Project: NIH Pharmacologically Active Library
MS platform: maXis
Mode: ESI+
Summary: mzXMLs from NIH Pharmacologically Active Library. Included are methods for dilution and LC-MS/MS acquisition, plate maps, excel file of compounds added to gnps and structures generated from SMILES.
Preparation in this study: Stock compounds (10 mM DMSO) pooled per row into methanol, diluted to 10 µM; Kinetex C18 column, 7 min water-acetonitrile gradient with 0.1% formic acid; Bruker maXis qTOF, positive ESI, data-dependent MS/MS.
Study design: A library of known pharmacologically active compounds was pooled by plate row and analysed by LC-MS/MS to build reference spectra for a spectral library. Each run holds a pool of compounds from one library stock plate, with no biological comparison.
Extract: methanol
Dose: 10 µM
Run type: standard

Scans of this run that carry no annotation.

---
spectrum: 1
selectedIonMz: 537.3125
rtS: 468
peak_mz: [147.1116, 177.0894, 183.0180, 184.8914, 206.0310, 237.2753, 252.1147, 271.2093, 282.2753, 317.8298, 318.7779, 324.6824, 329.0948, 336.7929, 348.1700, 352.9472, 354.8004, 370.7971, 374.0233, 439.1821, 450.3304, 485.7734, 488.3650, 495.2459, 496.2519, 497.2639, 537.3057]
h: [15, 14, 13, 11, 6, 9, 14, 13, 17, 16, 8, 19, 23, 4, 4, 14, 12, 16, 10, 8, 15, 14, 15, 10, 7, 13, 100]

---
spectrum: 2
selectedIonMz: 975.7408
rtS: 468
peak_mz: [140.1095, 158.9646, 183.8725, 193.8994, 222.0013, 245.1604, 300.0999, 300.2318, 308.2939, 309.1369, 310.1404, 310.2119, 311.1430, 311.2568, 311.2805, 314.2476, 315.0930, 316.2139, 316.2616, 317.2644, 439.2122, 495.2652, 552.3209, 569.6826, 607.3858, 620.9458, 657.4547, 663.4396, 664.4514, 665.4706, 685.4432, 769.5577, 863.2758, 870.2955, 898.2949, 975.7338]
h: [7, 6, 5, 7, 5, 5, 6, 6, 6, 10, 6, 5, 6, 5, 6, 5, 5, 6, 23, 10, 8, 14, 6, 6, 11, 5, 11, 7, 11, 5, 7, 9, 5, 5, 5, 100]

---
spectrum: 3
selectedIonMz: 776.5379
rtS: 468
peak_mz: [114.0911, 115.0968, 118.1290, 202.0594, 220.1754, 251.0518, 327.0629, 355.0592, 367.2740, 383.1271, 383.1553, 432.7657, 439.2007, 439.3614, 440.2105, 441.2046, 451.7036, 495.2645, 496.2704, 505.1364, 551.1246, 551.3267, 552.3307, 553.3266, 586.3724, 589.0116, 606.9064, 607.3875, 608.3859, 609.3691, 609.3986, 663.4509, 664.4319, 664.4473, 693.9684, 774.0129]
h: [45, 13, 18, 15, 14, 17, 18, 14, 13, 24, 24, 16, 72, 16, 28, 16, 13, 100, 20, 14, 15, 62, 14, 26, 15, 13, 15, 72, 43, 13, 14, 32, 33, 18, 17, 15]

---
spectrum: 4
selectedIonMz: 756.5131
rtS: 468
peak_mz: [56.9124, 72.9993, 74.0728, 80.0808, 94.0653, 95.0679, 97.0419, 117.0929, 170.0910, 217.1030, 225.1677, 305.8560, 413.2821, 424.2664, 495.2610, 529.6902, 535.2979, 552.2933, 607.3527, 607.3866, 608.3929, 622.1218, 641.4311, 685.4356, 685.5494, 686.4335, 689.3432, 689.4477, 692.4139, 704.4249, 706.3460, 712.9492, 747.7009, 752.4758, 753.4663, 754.3278]
h: [11, 10, 9, 9, 100, 13, 16, 13, 8, 9, 9, 10, 10, 9, 10, 12, 11, 8, 9, 9, 8, 8, 11, 39, 10, 31, 10, 9, 9, 8, 8, 9, 8, 12, 10, 9]

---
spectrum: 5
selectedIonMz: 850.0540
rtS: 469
peak_mz: [136.1100, 160.1084, 171.1048, 177.1053, 184.1722, 185.1054, 185.1648, 186.1271, 188.1231, 190.0224, 190.1184, 190.1359, 190.1616, 192.1395, 236.9612, 274.1277, 361.8796, 495.2701, 495.3080, 519.2979, 527.2241, 544.9697, 563.9445, 589.4899, 607.3518, 636.0239, 685.4347, 692.4506, 701.4933, 762.3242, 807.9969, 808.0688, 808.1918, 809.9907, 827.1430, 847.4722]
h: [20, 24, 20, 21, 22, 65, 20, 63, 23, 24, 39, 27, 20, 58, 21, 20, 19, 23, 20, 20, 20, 19, 23, 20, 21, 21, 35, 23, 20, 23, 100, 27, 28, 20, 21, 24]

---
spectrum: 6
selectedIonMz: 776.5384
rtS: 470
peak_mz: [109.0776, 114.0911, 114.1099, 116.0757, 327.0873, 335.1949, 383.0493, 383.1404, 384.1486, 397.7204, 398.1294, 406.9942, 415.9486, 436.8161, 439.2024, 440.1975, 441.1194, 495.2034, 495.2642, 496.2725, 497.3253, 546.1969, 551.3296, 552.3292, 607.2397, 607.3853, 608.3919, 609.3898, 663.4496, 664.4426, 674.2873, 686.4511, 690.5245, 693.9753, 773.5698, 774.0293]
h: [30, 39, 9, 10, 14, 13, 13, 14, 9, 10, 11, 9, 10, 11, 35, 25, 10, 10, 100, 23, 10, 15, 32, 21, 11, 48, 13, 9, 38, 13, 10, 12, 9, 11, 10, 12]

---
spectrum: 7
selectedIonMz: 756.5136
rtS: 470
peak_mz: [92.0475, 94.0638, 170.0936, 352.7116, 373.1001, 377.2712, 393.1335, 424.2540, 495.2635, 496.2582, 496.2897, 592.3671, 593.3813, 607.3967, 609.2424, 611.2488, 647.4095, 648.4265, 649.2677, 663.4477, 685.4334, 685.8047, 686.4445, 687.4440, 691.8849, 692.4182, 692.9153, 693.3935, 693.9229, 704.4587, 709.4066, 720.3975, 725.0289, 753.3802, 754.3549, 754.4858]
h: [13, 72, 10, 12, 13, 10, 9, 12, 13, 10, 10, 11, 10, 9, 15, 10, 24, 11, 10, 10, 100, 11, 46, 30, 9, 11, 9, 11, 11, 9, 13, 20, 11, 9, 10, 13]

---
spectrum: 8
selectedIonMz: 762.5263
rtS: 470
peak_mz: [95.0718, 100.0756, 102.0898, 133.1035, 251.0477, 272.1475, 327.0788, 384.1492, 439.2006, 445.0406, 486.9540, 495.2723, 496.2699, 503.1299, 535.3162, 542.0233, 543.6741, 551.3289, 565.3868, 593.2170, 607.3895, 607.4182, 608.4069, 663.4531, 664.3126, 664.4528, 665.4655, 685.4483, 686.4094, 687.4579, 711.4861, 725.4021, 726.3894, 728.9946, 760.1885, 760.5226]
h: [46, 58, 40, 41, 55, 46, 40, 43, 82, 39, 39, 100, 75, 41, 41, 60, 47, 97, 44, 44, 89, 83, 60, 36, 51, 81, 49, 37, 39, 43, 83, 48, 38, 49, 59, 43]

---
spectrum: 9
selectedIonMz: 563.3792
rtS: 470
peak_mz: [53.9154, 150.9871, 182.0876, 187.1416, 198.0900, 206.0509, 228.9916, 235.1340, 257.2250, 277.1278, 313.1986, 327.0716, 347.1716, 366.3418, 368.9712, 379.1407, 382.2162, 384.1427, 439.2112, 475.3807, 481.4578, 487.3494, 493.3210, 494.3958, 495.2591, 495.2990, 498.7599, 505.3376, 509.2600, 518.0875, 560.3863, 561.3416, 561.3776, 561.4115, 561.4900, 563.3771]
h: [6, 6, 7, 10, 6, 10, 4, 8, 8, 5, 8, 3, 9, 7, 6, 8, 7, 7, 7, 10, 8, 6, 9, 8, 8, 5, 7, 11, 11, 9, 5, 10, 14, 17, 7, 100]

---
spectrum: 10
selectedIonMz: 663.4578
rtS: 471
peak_mz: [251.0471, 307.1103, 327.0793, 328.0823, 363.1702, 383.1419, 384.1454, 439.2037, 440.2070, 441.2103, 495.2660, 496.2688, 497.2707, 551.3286, 552.3318, 553.3310, 607.3900, 608.3940]
h: [7, 4, 21, 4, 2, 62, 10, 69, 20, 4, 100, 28, 5, 39, 18, 3, 12, 6]

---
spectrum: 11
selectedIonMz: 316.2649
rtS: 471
peak_mz: [58.9406, 96.0719, 99.0045, 109.0998, 112.8865, 119.0860, 132.0842, 133.0874, 138.9035, 143.0840, 147.1116, 154.0669, 159.1051, 174.0874, 175.9867, 188.1067, 189.1160, 191.1709, 197.0823, 198.0899, 216.2621, 217.1792, 229.1542, 230.1544, 242.1713, 245.1697, 260.0594, 262.0530, 273.2122, 284.1963, 286.2176, 300.2304, 301.2386, 302.1775, 302.2433, 316.2638]
h: [10, 7, 8, 8, 8, 7, 7, 7, 9, 7, 9, 8, 8, 9, 9, 8, 8, 7, 7, 6, 10, 7, 7, 9, 7, 11, 13, 12, 8, 7, 17, 69, 37, 7, 15, 100]

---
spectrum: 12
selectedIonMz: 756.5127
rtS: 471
peak_mz: [48.0416, 85.0114, 93.0757, 94.0663, 95.0704, 109.0977, 161.0996, 185.1377, 221.1598, 231.1107, 367.0697, 377.9055, 430.3139, 495.2631, 537.4641, 563.3773, 627.4346, 630.0096, 640.3677, 641.4359, 662.4073, 669.3767, 670.8296, 672.7433, 683.3051, 685.4274, 686.4362, 687.4380, 691.8640, 691.9231, 693.4091, 721.3571, 722.7155, 753.4564, 754.1744, 754.4846]
h: [17, 21, 17, 65, 43, 16, 16, 28, 16, 15, 20, 21, 19, 15, 17, 17, 33, 17, 16, 17, 19, 19, 20, 15, 17, 100, 89, 42, 16, 18, 16, 21, 18, 21, 29, 21]

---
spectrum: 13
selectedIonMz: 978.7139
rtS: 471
peak_mz: [108.9356, 148.1283, 184.8859, 222.1021, 299.8984, 303.1331, 311.2608, 316.1005, 316.1516, 316.2635, 317.2674, 318.2743, 436.9741, 495.2544, 497.2910, 546.3270, 551.3395, 607.3834, 608.3868, 657.4476, 663.4593, 664.4379, 665.4484, 675.4514, 685.4348, 715.5211, 732.5320, 975.7370, 976.7419]
h: [2, 2, 2, 2, 2, 2, 2, 2, 2, 100, 24, 3, 2, 3, 2, 2, 3, 3, 3, 2, 3, 3, 2, 2, 2, 3, 2, 13, 14]

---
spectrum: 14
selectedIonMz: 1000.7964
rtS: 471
peak_mz: [119.0870, 225.0512, 259.1758, 264.2274, 325.2779, 334.1135, 336.1737, 336.2159, 337.1048, 339.1088, 340.2016, 340.3450, 341.2668, 343.1560, 383.1541, 388.8321, 439.1978, 485.3566, 495.2640, 496.2720, 497.2701, 503.7461, 551.3267, 552.3282, 553.3257, 554.3408, 598.5801, 607.3926, 608.3240, 608.3904, 609.3946, 663.4476, 664.4498, 664.5451, 685.4468, 686.4331]
h: [13, 13, 13, 16, 14, 17, 17, 13, 19, 16, 18, 13, 32, 19, 20, 16, 31, 13, 97, 47, 18, 14, 91, 36, 22, 14, 13, 100, 13, 38, 13, 40, 34, 14, 67, 25]

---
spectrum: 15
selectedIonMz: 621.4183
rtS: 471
peak_mz: [165.1003, 233.0056, 253.7638, 282.9194, 291.1025, 311.2990, 325.4036, 328.1919, 347.8617, 368.1726, 411.8388, 436.0634, 455.2084, 478.1706, 479.2854, 507.9044, 511.3416, 520.7410, 557.3890, 563.3583, 576.3762, 579.4431, 584.6866, 601.5443, 617.4393, 618.4109, 619.3966, 619.4274, 621.4190]
h: [21, 10, 13, 19, 9, 12, 13, 13, 11, 15, 14, 13, 10, 12, 14, 12, 11, 10, 15, 14, 9, 10, 13, 15, 10, 18, 22, 14, 100]

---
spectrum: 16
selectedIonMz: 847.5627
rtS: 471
peak_mz: [71.9217, 96.1187, 108.1187, 121.0629, 155.0616, 161.0364, 171.9989, 180.1189, 181.0684, 182.1090, 183.0907, 185.1118, 185.1485, 185.1810, 186.1019, 186.1273, 187.1232, 188.1083, 188.1512, 189.1044, 189.1372, 190.1638, 219.1794, 234.9723, 341.0283, 368.0007, 495.2676, 653.1326, 685.4301, 686.4416, 687.4506, 795.0789, 807.9883, 808.0897, 843.5366, 845.5156]
h: [12, 14, 15, 12, 12, 12, 15, 12, 13, 17, 20, 66, 14, 13, 22, 100, 16, 20, 12, 14, 21, 16, 13, 15, 15, 12, 12, 12, 43, 57, 18, 13, 36, 13, 14, 12]

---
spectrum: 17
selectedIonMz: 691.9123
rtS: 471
peak_mz: [67.9590, 115.0793, 117.0714, 151.1094, 194.1627, 243.1638, 265.1341, 267.1471, 306.1484, 311.2854, 328.0766, 341.1680, 341.2451, 341.9109, 362.6787, 383.1351, 439.1957, 488.3032, 491.2984, 492.2385, 495.2539, 496.2809, 514.3117, 525.5527, 527.2422, 551.3214, 607.3824, 649.3995, 649.4350, 663.4726, 687.1552, 688.4437, 689.4572, 689.5693, 689.7332, 689.7924]
h: [17, 23, 15, 23, 15, 22, 14, 17, 12, 19, 13, 16, 18, 14, 18, 15, 14, 14, 14, 13, 16, 23, 14, 15, 14, 25, 16, 13, 14, 16, 15, 97, 100, 14, 16, 17]

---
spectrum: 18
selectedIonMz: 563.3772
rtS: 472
peak_mz: [90.9813, 151.1412, 153.9928, 158.0950, 203.1415, 236.0566, 259.1790, 260.2375, 278.9564, 298.7484, 325.6621, 338.1602, 340.1835, 374.0771, 423.2379, 426.0391, 452.1053, 459.2599, 462.3188, 473.1051, 495.3831, 514.7722, 519.3477, 522.3636, 531.3770, 532.2490, 535.3022, 545.3924, 546.5131, 551.3113, 560.3837, 561.2582, 561.3148, 561.3851, 561.8430, 563.3712]
h: [18, 18, 19, 13, 16, 18, 17, 12, 12, 13, 8, 13, 14, 16, 13, 11, 16, 10, 8, 10, 13, 22, 14, 9, 9, 14, 9, 12, 16, 10, 15, 11, 14, 14, 13, 100]

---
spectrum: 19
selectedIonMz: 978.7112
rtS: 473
peak_mz: [83.0882, 217.1176, 232.8749, 294.1564, 300.2396, 305.1983, 313.2390, 314.2201, 314.2526, 315.1563, 315.1838, 315.2447, 316.1287, 316.2066, 316.2618, 317.1877, 317.2570, 318.1510, 319.1876, 319.3145, 321.2021, 507.4244, 551.3032, 603.3564, 658.4653, 685.4267, 713.4938, 715.6166, 732.5075, 757.6051, 900.5087, 908.1038, 974.5612, 975.7393, 976.7394, 977.1514]
h: [8, 8, 9, 9, 9, 8, 18, 8, 8, 11, 10, 15, 9, 16, 100, 15, 25, 8, 10, 8, 11, 10, 9, 8, 9, 11, 9, 8, 9, 8, 8, 8, 8, 31, 26, 8]

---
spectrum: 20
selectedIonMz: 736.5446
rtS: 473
peak_mz: [102.0676, 173.1152, 189.1618, 219.1769, 234.1340, 237.1433, 264.1012, 284.8039, 399.7869, 419.2428, 423.1845, 439.2001, 465.2203, 471.4009, 523.4239, 527.2466, 535.3024, 591.3610, 606.8864, 607.3865, 608.3762, 624.7253, 639.8790, 642.9992, 647.4283, 648.4100, 650.2951, 651.2975, 665.3259, 669.3919, 687.0454, 692.9092, 705.3533, 706.3676, 707.3615, 720.3790]
h: [64, 53, 64, 62, 55, 52, 56, 56, 77, 53, 55, 65, 49, 49, 52, 49, 49, 51, 73, 86, 65, 56, 51, 69, 88, 62, 88, 52, 58, 70, 57, 56, 79, 57, 64, 100]

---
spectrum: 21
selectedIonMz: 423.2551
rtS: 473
peak_mz: [98.9668, 109.1039, 139.9987, 143.0149, 147.1200, 149.0150, 157.0107, 162.0888, 170.9668, 170.9954, 174.9949, 175.0032, 181.0505, 191.0172, 199.0295, 203.0251, 222.0189, 237.0085, 241.1753, 263.0575, 264.0444, 267.0950, 271.1074, 271.2517, 273.0469, 291.0753, 310.9237, 316.0650, 324.6555, 342.0181, 343.1522, 352.6797, 353.6766, 402.2619, 406.2235, 420.3071]
h: [39, 32, 34, 33, 36, 34, 33, 36, 30, 30, 35, 34, 45, 32, 37, 40, 32, 30, 37, 38, 40, 34, 54, 34, 33, 32, 36, 37, 36, 35, 33, 100, 51, 35, 31, 31]

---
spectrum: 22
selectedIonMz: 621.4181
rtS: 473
peak_mz: [109.0976, 133.0805, 177.0840, 178.1609, 192.1103, 300.8780, 356.1887, 381.2322, 409.2859, 414.4074, 417.2443, 419.2305, 437.3443, 458.2196, 503.3171, 511.2469, 513.3687, 523.6197, 547.3741, 550.3536, 553.1633, 579.3950, 581.4904, 587.3893, 600.4023, 603.4396, 617.4835, 618.4186, 618.5275, 618.7453, 619.4068, 619.7458, 621.4241]
h: [17, 20, 14, 16, 18, 11, 16, 15, 13, 11, 12, 15, 11, 7, 13, 15, 15, 15, 25, 13, 11, 8, 12, 11, 9, 9, 9, 12, 8, 12, 15, 17, 100]

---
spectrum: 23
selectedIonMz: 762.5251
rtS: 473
peak_mz: [79.9935, 97.0164, 100.0767, 101.0727, 102.1362, 110.0999, 142.0573, 142.9412, 147.1145, 149.0029, 282.1499, 289.9524, 327.0750, 359.1886, 370.2184, 383.1271, 385.2219, 439.2022, 440.2047, 495.2645, 496.2560, 498.2753, 533.3330, 551.3283, 552.1547, 552.3249, 552.3329, 552.3511, 555.1685, 573.1696, 607.3927, 608.4047, 648.2941, 664.4440, 686.4323, 725.6718]
h: [32, 28, 29, 32, 33, 28, 27, 30, 41, 22, 27, 37, 30, 23, 29, 33, 28, 100, 29, 83, 26, 24, 33, 96, 27, 27, 22, 39, 23, 31, 35, 40, 24, 52, 61, 23]

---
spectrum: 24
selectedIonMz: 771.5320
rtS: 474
peak_mz: [54.0192, 69.9022, 93.0594, 95.0853, 108.0816, 108.1270, 109.0799, 110.0800, 111.0941, 114.0844, 157.1280, 182.0983, 226.9481, 265.1405, 341.1459, 354.2082, 383.1378, 386.1444, 439.1808, 440.1835, 473.1268, 495.2594, 496.2764, 556.4120, 607.4053, 608.3956, 621.8981, 663.4642, 666.3163, 685.4390, 686.4426, 686.6074, 687.4532, 715.5157, 768.4357, 769.4857]
h: [9, 9, 8, 8, 100, 9, 22, 12, 7, 8, 7, 7, 7, 6, 9, 8, 13, 8, 10, 6, 7, 10, 11, 7, 18, 11, 6, 9, 9, 39, 10, 7, 9, 7, 6, 11]

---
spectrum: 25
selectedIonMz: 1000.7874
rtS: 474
peak_mz: [105.8788, 134.0950, 246.1898, 248.2113, 299.0683, 321.2130, 335.1985, 336.2222, 337.1040, 338.3388, 339.2497, 339.2922, 340.1284, 340.8886, 341.2704, 342.2471, 383.1272, 435.7642, 439.2010, 440.2068, 468.4500, 481.2656, 486.1901, 495.2645, 496.2690, 551.3284, 552.3243, 553.3243, 607.3881, 608.3946, 663.4427, 664.4520, 685.4410, 686.4467, 687.4349, 997.6712]
h: [19, 19, 21, 18, 19, 22, 19, 20, 17, 41, 18, 32, 17, 17, 33, 36, 21, 20, 30, 26, 22, 19, 20, 100, 28, 64, 52, 18, 52, 27, 87, 46, 20, 43, 42, 20]

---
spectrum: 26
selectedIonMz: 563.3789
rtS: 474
peak_mz: [119.0957, 123.0815, 123.1125, 133.0989, 204.1014, 219.1724, 250.2190, 252.8800, 257.1356, 300.1811, 310.3064, 313.2162, 343.1781, 352.6592, 379.0399, 391.3714, 450.2832, 464.2379, 496.2694, 512.4042, 518.2642, 520.3596, 525.4154, 548.3525, 560.3818, 560.4879, 561.3300, 561.3834, 561.4986, 561.7486, 563.3715]
h: [12, 13, 14, 11, 12, 8, 9, 9, 9, 11, 10, 14, 12, 17, 20, 9, 8, 8, 16, 10, 11, 7, 11, 11, 14, 8, 13, 16, 10, 11, 100]

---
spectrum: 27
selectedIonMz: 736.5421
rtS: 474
peak_mz: [115.0751, 117.0907, 147.1212, 367.1078, 383.1449, 402.2581, 409.2619, 439.1987, 464.1265, 472.2657, 495.2639, 495.3521, 496.2682, 524.3579, 552.3233, 564.1853, 595.2540, 611.2482, 617.6617, 647.4283, 648.4378, 649.4248, 661.9822, 666.2836, 691.8168, 691.8848, 692.8989, 694.9193, 704.3688, 706.3301, 708.3201, 721.3713, 724.3903, 733.5372, 734.2055, 734.2432]
h: [39, 34, 31, 28, 31, 37, 34, 48, 28, 32, 54, 29, 42, 44, 40, 28, 39, 29, 30, 63, 100, 32, 44, 32, 28, 33, 32, 30, 30, 28, 33, 30, 69, 29, 28, 30]

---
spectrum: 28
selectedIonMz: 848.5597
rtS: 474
peak_mz: [87.8684, 149.1123, 156.0744, 158.0950, 170.0858, 182.0977, 184.1126, 184.1398, 185.1120, 186.1107, 186.1252, 186.1504, 186.1845, 187.0917, 187.1318, 188.1186, 188.1263, 189.1016, 189.1333, 191.1511, 199.0014, 356.0836, 495.2795, 496.2738, 551.3251, 608.2602, 664.3476, 665.4381, 666.3165, 685.4279, 686.4382, 719.3593, 723.7003, 807.9973, 808.0854, 809.0041]
h: [24, 35, 27, 29, 23, 30, 28, 22, 100, 38, 80, 25, 30, 28, 23, 24, 30, 27, 28, 23, 24, 26, 29, 27, 29, 23, 37, 25, 24, 83, 78, 23, 26, 69, 26, 38]

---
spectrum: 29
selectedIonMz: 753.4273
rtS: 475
peak_mz: [76.0573, 94.0663, 95.0640, 145.9719, 233.1879, 241.2681, 364.2305, 383.9612, 395.1841, 400.4119, 423.2746, 424.2702, 439.2360, 449.2153, 495.2619, 585.2496, 585.2833, 607.3989, 647.4157, 648.4207, 649.2979, 649.4044, 664.3038, 664.4577, 666.3367, 669.5773, 672.4593, 685.1426, 685.4310, 685.5139, 686.4398, 691.9111, 691.9527, 692.4224, 749.5083, 749.5773]
h: [8, 22, 8, 10, 9, 8, 9, 12, 8, 7, 8, 9, 9, 8, 12, 7, 7, 10, 16, 11, 10, 8, 9, 8, 9, 8, 9, 8, 100, 9, 36, 14, 10, 8, 8, 9]

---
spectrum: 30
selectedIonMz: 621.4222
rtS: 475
peak_mz: [122.0943, 182.8941, 227.2000, 229.1391, 249.0460, 265.3155, 277.2470, 283.3212, 287.1531, 415.2668, 433.2708, 438.2271, 445.2924, 447.2727, 447.3233, 455.1926, 470.3083, 487.3184, 498.2531, 507.3438, 511.2604, 511.3999, 534.2435, 543.5347, 551.3532, 570.3475, 576.5433, 577.4469, 581.5001, 584.4795, 607.2247, 618.3890, 618.9088, 619.3964, 619.4349, 621.4168]
h: [11, 10, 13, 17, 10, 13, 12, 15, 18, 17, 12, 12, 19, 13, 12, 21, 10, 12, 11, 12, 12, 12, 12, 18, 11, 15, 13, 11, 13, 11, 16, 11, 18, 12, 25, 100]

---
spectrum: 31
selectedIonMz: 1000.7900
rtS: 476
peak_mz: [135.0207, 210.2257, 227.9356, 233.0784, 256.2603, 281.0544, 281.1779, 285.9941, 304.3054, 334.2735, 336.2803, 337.1690, 337.2225, 338.1784, 338.3394, 339.2871, 339.3461, 341.2668, 342.2789, 439.2026, 446.4523, 464.9156, 495.2663, 496.2650, 497.2748, 497.2946, 551.3282, 552.3220, 553.3159, 607.3867, 608.3940, 609.3959, 663.4519, 664.4573, 685.4227, 826.5416]
h: [15, 17, 14, 16, 27, 14, 14, 15, 13, 14, 17, 17, 16, 14, 100, 20, 57, 32, 15, 31, 16, 18, 91, 31, 14, 24, 68, 30, 18, 64, 47, 19, 40, 31, 16, 14]

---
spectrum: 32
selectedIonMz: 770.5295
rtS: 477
peak_mz: [54.0850, 93.0554, 108.0811, 109.0780, 110.0789, 114.0673, 187.1142, 217.1644, 243.1510, 243.9463, 315.1950, 347.1416, 413.1926, 437.2192, 438.2810, 439.1847, 439.2116, 495.0504, 537.3021, 551.3669, 552.3066, 553.3314, 569.1785, 591.3558, 607.3954, 608.3652, 611.2625, 613.2422, 657.5902, 685.4314, 686.4443, 687.4525, 716.7667, 745.4431, 767.4966, 770.5385]
h: [8, 12, 100, 27, 19, 8, 9, 9, 16, 9, 11, 9, 8, 9, 17, 12, 8, 8, 8, 8, 13, 9, 11, 8, 11, 12, 8, 8, 8, 36, 12, 8, 9, 8, 11, 10]

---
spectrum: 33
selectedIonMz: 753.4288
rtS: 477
peak_mz: [94.0655, 95.0639, 124.1214, 202.8208, 251.1326, 313.1912, 364.1961, 380.1796, 446.7170, 457.2485, 495.2588, 496.2533, 505.3460, 514.2571, 522.2767, 552.3394, 619.2203, 647.4295, 648.4204, 685.4283, 686.4333, 687.0137, 687.4473, 688.4306, 691.9021, 692.4044, 693.4313, 702.1146, 704.3048, 704.3643, 720.3946, 722.3778, 749.5460, 750.5040, 751.4647, 751.5252]
h: [18, 10, 12, 14, 11, 11, 10, 16, 13, 19, 17, 11, 12, 12, 14, 13, 10, 29, 15, 100, 47, 10, 16, 14, 23, 14, 10, 11, 11, 10, 12, 11, 15, 18, 17, 11]

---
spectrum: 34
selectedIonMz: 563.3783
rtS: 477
peak_mz: [132.9610, 136.1214, 151.1459, 176.1502, 216.1215, 222.1404, 235.0606, 240.1378, 249.2280, 285.2506, 286.9371, 310.3237, 314.2206, 350.3268, 352.1694, 381.9513, 394.3178, 417.7605, 423.0000, 448.2664, 457.3336, 508.3795, 520.3636, 523.3871, 525.3879, 525.4290, 528.3300, 533.3281, 538.0959, 542.3054, 549.3499, 560.3876, 561.3834, 561.5029, 561.7198, 563.3743]
h: [15, 19, 12, 19, 22, 18, 15, 18, 12, 14, 18, 19, 13, 17, 13, 12, 14, 16, 16, 16, 15, 14, 15, 13, 18, 13, 12, 15, 13, 14, 14, 19, 37, 13, 18, 100]

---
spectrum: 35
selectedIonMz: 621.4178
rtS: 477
peak_mz: [169.0981, 184.8830, 215.0869, 249.0395, 271.1434, 284.1894, 297.2741, 328.2277, 398.7169, 399.1347, 447.2009, 447.2893, 455.2037, 457.2783, 473.1826, 497.3026, 502.4153, 505.1000, 508.1058, 511.3321, 533.3741, 546.3358, 549.3685, 551.3248, 553.3361, 567.3376, 573.4409, 583.4643, 595.3798, 600.8410, 602.8820, 604.4957, 619.4102, 619.4581, 619.5026, 621.4152]
h: [12, 10, 10, 7, 9, 8, 13, 9, 7, 9, 10, 10, 8, 8, 9, 10, 8, 8, 8, 10, 10, 8, 11, 9, 10, 8, 9, 8, 9, 10, 9, 8, 15, 10, 13, 100]

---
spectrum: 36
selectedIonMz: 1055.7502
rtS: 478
peak_mz: [391.2961, 393.2970, 394.2979, 395.2959, 685.4320, 686.4376, 687.4375, 688.4465]
h: [2, 48, 18, 3, 100, 41, 8, 3]

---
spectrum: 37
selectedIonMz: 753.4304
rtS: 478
peak_mz: [76.0679, 93.0507, 94.0676, 171.0057, 197.9413, 197.9889, 252.9336, 270.2004, 327.0785, 386.2380, 393.2894, 400.2444, 403.2203, 413.2815, 439.2024, 457.1889, 479.2341, 495.2597, 549.0234, 554.7040, 588.7114, 648.4153, 663.4727, 683.2784, 683.7572, 685.4299, 686.4391, 687.4420, 688.4282, 691.8972, 706.9536, 747.1287, 749.5045, 750.5326, 751.0070, 751.5353]
h: [18, 15, 44, 18, 24, 14, 14, 16, 15, 16, 16, 13, 13, 13, 16, 12, 14, 14, 13, 19, 14, 13, 13, 13, 13, 100, 84, 25, 15, 16, 18, 15, 15, 15, 17, 13]

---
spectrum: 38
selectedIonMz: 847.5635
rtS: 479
peak_mz: [117.9948, 142.9506, 149.0514, 155.0764, 158.9042, 175.1374, 182.1062, 185.1100, 186.1089, 186.1308, 187.0963, 187.1268, 188.1118, 189.1363, 191.1569, 206.1707, 210.9072, 239.1826, 254.9698, 385.7844, 393.2990, 413.2569, 414.2552, 432.9681, 494.9442, 557.1583, 662.3094, 678.3347, 685.4345, 686.4311, 686.5391, 687.4456, 721.3672, 740.7935, 771.4802, 807.9980]
h: [27, 27, 27, 36, 33, 31, 26, 100, 27, 99, 35, 27, 28, 27, 26, 27, 28, 29, 25, 29, 32, 40, 30, 25, 26, 32, 27, 25, 98, 66, 29, 41, 29, 33, 29, 72]

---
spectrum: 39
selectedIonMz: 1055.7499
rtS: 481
peak_mz: [149.0249, 393.2968, 394.3012, 395.3098, 685.4335, 686.4363, 687.4399]
h: [3, 49, 13, 3, 100, 42, 13]

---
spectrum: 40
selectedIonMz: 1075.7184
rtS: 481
peak_mz: [301.1375, 413.2663, 414.2662, 415.3012, 685.4352, 686.4384, 687.4382, 688.4344]
h: [3, 44, 19, 3, 100, 53, 10, 3]
